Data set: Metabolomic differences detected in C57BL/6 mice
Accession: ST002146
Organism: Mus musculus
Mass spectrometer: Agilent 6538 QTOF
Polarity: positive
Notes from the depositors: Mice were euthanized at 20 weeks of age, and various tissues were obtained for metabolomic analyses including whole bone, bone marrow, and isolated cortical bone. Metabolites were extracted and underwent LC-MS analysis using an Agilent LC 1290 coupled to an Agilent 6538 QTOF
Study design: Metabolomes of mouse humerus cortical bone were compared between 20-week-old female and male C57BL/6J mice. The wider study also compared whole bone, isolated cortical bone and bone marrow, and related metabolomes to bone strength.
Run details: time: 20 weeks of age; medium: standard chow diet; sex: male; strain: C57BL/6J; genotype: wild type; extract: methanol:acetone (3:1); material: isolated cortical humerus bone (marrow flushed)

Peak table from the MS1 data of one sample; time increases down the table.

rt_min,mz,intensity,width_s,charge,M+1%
2.20,532.355,2.1e3,22,-,-
2.20,567.940,2.1e3,15,-,-
2.20,422.317,1.9e3,31,-,-
2.20,613.948,1.6e3,15,-,-
2.20,687.929,1.5e3,10,-,-
2.20,251.049,1.4e3,7,-,-
2.20,754.915,1.3e3,14,-,-
2.23,454.283,6.7e3,16,2,76
2.23,258.275,5.0e3,18,-,-
2.23,287.967,4.4e3,20,-,-
2.23,240.963,4.0e3,22,-,-
2.23,438.187,3.5e3,19,-,-
2.23,919.529,2.3e3,12,-,-
2.23,467.799,2.3e3,20,-,-
2.23,643.897,2.0e3,8,-,-
2.23,285.294,1.8e3,15,-,-
2.23,428.364,1.6e3,19,-,-
2.23,244.083,1.4e3,12,-,-
2.23,839.886,1.3e3,12,-,-
2.23,168.097,1.2e3,20,-,-
2.25,116.988,5.1e3,22,-,-
2.25,432.260,4.8e3,14,2,51
2.25,453.786,4.6e3,11,-,-
2.25,439.929,3.1e3,18,-,-
2.25,242.277,3.0e3,14,-,-
2.25,178.986,2.9e3,11,-,-
2.25,575.908,2.8e3,19,-,-
2.25,507.919,2.6e3,22,-,-
2.25,496.238,2.5e3,19,-,-
2.25,128.140,2.2e3,64,-,-
2.25,545.962,2.2e3,16,-,-
2.25,474.313,1.9e3,14,-,-
2.25,401.336,1.9e3,35,-,-
2.25,445.270,1.8e3,16,-,-
2.25,1035.593,1.2e3,11,-,-
2.27,841.536,7.9e3,10,1,51
2.27,432.267,6.2e3,10,2,39
2.27,303.959,5.6e3,19,-,-
2.27,529.294,3.9e3,10,2,55
2.27,388.935,3.7e3,10,-,-
2.27,641.323,3.5e3,15,-,-
2.27,439.936,3.1e3,14,-,-
2.27,259.086,2.6e3,16,-,-
2.27,499.956,2.4e3,16,-,-
2.27,592.891,1.9e3,26,-,-
2.27,728.866,1.9e3,16,-,-
2.27,107.070,1.7e3,10,-,-
2.27,703.911,1.5e3,14,-,-
2.27,249.042,1.4e3,5,-,-
2.27,883.908,1.4e3,10,-,-
2.27,401.037,1.3e3,15,-,-
2.29,371.943,9.0e3,18,-,-
2.29,991.604,5.5e3,19,1,49
2.29,345.145,4.5e3,15,-,-
2.29,281.979,2.7e3,15,-,-
2.29,456.918,2.7e3,15,-,-
2.29,635.926,2.3e3,10,-,-
2.29,857.509,1.6e3,5,-,-
2.32,212.972,4.0e3,10,-,-
2.32,221.097,3.3e3,34,-,-
2.32,325.237,2.6e3,18,-,-
2.32,567.294,2.2e3,16,-,-
2.32,592.899,1.9e3,11,-,-
2.32,379.188,1.8e3,11,-,-
2.32,185.095,1.7e3,10,-,-
2.32,465.260,1.6e3,16,-,-
2.32,817.467,1.6e3,11,-,-
2.32,200.231,1.5e3,11,-,-
2.34,400.334,5.8e3,57,-,-
2.34,501.793,2.4e3,7,-,-
2.34,251.132,2.1e3,11,-,-
2.36,216.918,4.0e3,29,-,-
2.36,517.218,3.5e3,18,-,-
2.36,352.185,2.7e3,14,-,-
2.36,491.924,2.2e3,27,-,-
2.36,660.881,2.2e3,20,-,-
2.36,872.818,1.6e3,15,-,-
2.36,424.335,1.5e3,11,-,-
2.36,461.913,1.4e3,15,-,-
2.39,495.231,9.2e3,19,-,-
2.39,511.830,3.2e3,20,2,64
2.39,490.314,3.1e3,26,-,-
2.39,510.336,2.8e3,10,-,-
2.39,311.923,2.5e3,22,-,-
2.39,474.934,2.5e3,29,-,-
2.39,482.811,2.4e3,10,-,-
2.39,371.159,2.3e3,30,-,-
2.39,1001.551,1.8e3,12,-,-
2.39,644.886,1.4e3,18,-,-
2.39,780.867,1.3e3,10,-,-
2.39,385.171,1.2e3,16,-,-
2.41,963.552,6.6e3,10,1,52
2.41,493.267,5.4e3,10,-,-
2.41,447.901,4.4e3,16,-,-
2.41,511.209,3.9e3,11,-,-
2.41,362.924,3.3e3,12,-,-
2.41,493.777,2.9e3,7,-,-
2.41,294.932,2.3e3,30,-,-
2.41,120.983,2.3e3,11,-,-
2.41,252.965,1.9e3,11,-,-
